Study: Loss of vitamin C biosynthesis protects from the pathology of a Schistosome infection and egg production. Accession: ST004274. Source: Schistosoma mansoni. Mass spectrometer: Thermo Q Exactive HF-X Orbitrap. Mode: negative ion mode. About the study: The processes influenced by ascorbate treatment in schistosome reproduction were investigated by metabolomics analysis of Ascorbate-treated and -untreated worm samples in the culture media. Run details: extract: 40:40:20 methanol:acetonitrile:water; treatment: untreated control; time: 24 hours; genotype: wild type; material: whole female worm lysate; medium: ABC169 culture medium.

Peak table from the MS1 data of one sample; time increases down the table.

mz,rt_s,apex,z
191.024,651,3.9e5,-
372.971,652,9.4e5,1
251.962,652,4.4e5,-
504.943,652,3.1e5,-
482.961,653,2.9e6,1
402.995,653,5.5e5,-
281.972,653,5.5e5,2
564.951,653,3.9e5,1
225.411,653,2.1e5,-
371.974,653,2.1e5,-
191.001,653,2.0e5,-
173.009,654,8.2e5,-
88.042,654,2.4e5,-
98.025,654,2.4e5,-
193.026,654,1.7e5,-
132.982,654,1.4e5,-
110.987,654,1.4e5,-
520.916,656,1.6e5,-
140.035,656,1.0e5,-
87.009,657,1.9e6,1
240.977,657,1.1e5,-
114.056,658,3.0e6,-
293.997,658,1.4e6,-
85.029,658,1.0e6,1
190.972,658,7.9e5,1
168.999,658,6.2e5,1
217.003,658,5.5e5,-
213.002,658,4.4e5,-
295.993,658,2.6e5,-
310.966,658,2.0e5,-
191.009,658,1.8e5,-
119.059,658,1.6e5,-
253.217,658,1.4e5,-
427.011,658,1.2e5,-
201.025,659,9.0e5,1
273.010,659,8.8e5,1
147.030,659,5.8e5,-
192.026,659,2.9e5,-
405.029,659,2.6e5,-
290.968,659,2.4e5,-
288.988,659,2.0e5,-
114.936,659,1.9e5,-
228.976,659,1.6e5,-
308.978,659,1.0e5,-
173.009,660,1.5e6,-
481.977,660,7.9e5,1
121.031,660,5.9e5,-
154.965,660,3.7e5,-
217.016,660,3.3e5,-
402.010,660,1.9e5,-
306.961,660,1.6e5,-
232.988,660,1.4e5,-
202.026,660,1.2e5,-
310.979,661,2.8e5,-
281.480,661,2.4e5,-
295.005,661,2.2e5,-
273.023,661,1.3e5,-
563.968,661,1.2e5,-
237.124,661,1.1e5,-
131.083,662,2.5e6,1
191.025,662,1.2e6,-
191.027,662,4.4e5,-
225.409,662,1.5e5,-
271.105,662,1.1e5,-
158.082,662,1.1e5,-
114.980,662,1.0e5,-
131.082,665,2.6e6,1
101.061,665,2.0e6,-
255.237,665,3.8e5,-
213.086,665,1.6e5,-
279.233,665,1.1e5,-
165.015,666,3.0e5,-
119.011,666,1.2e5,-
255.159,666,1.2e5,-
166.023,667,3.1e6,-
371.538,667,4.2e5,-
744.084,667,1.3e5,-
189.041,667,1.2e5,-
164.980,668,4.0e5,-
114.056,669,3.0e6,-
111.009,669,2.7e6,-
165.059,669,3.9e5,-
285.271,669,1.7e5,-
119.060,669,1.6e5,-
96.009,669,1.3e5,-
255.225,669,1.1e5,-
241.012,670,2.4e5,-
129.019,672,1.4e6,-
109.041,672,1.8e5,-
165.031,672,1.0e5,-
111.009,673,2.6e6,-
165.015,673,3.3e5,-
229.954,673,1.3e5,-
240.871,674,8.9e5,-
234.872,674,5.6e5,-
159.894,674,2.9e5,-
376.945,674,2.8e5,-
160.893,674,2.8e5,-
161.894,674,1.8e5,-
165.026,674,1.0e5,-
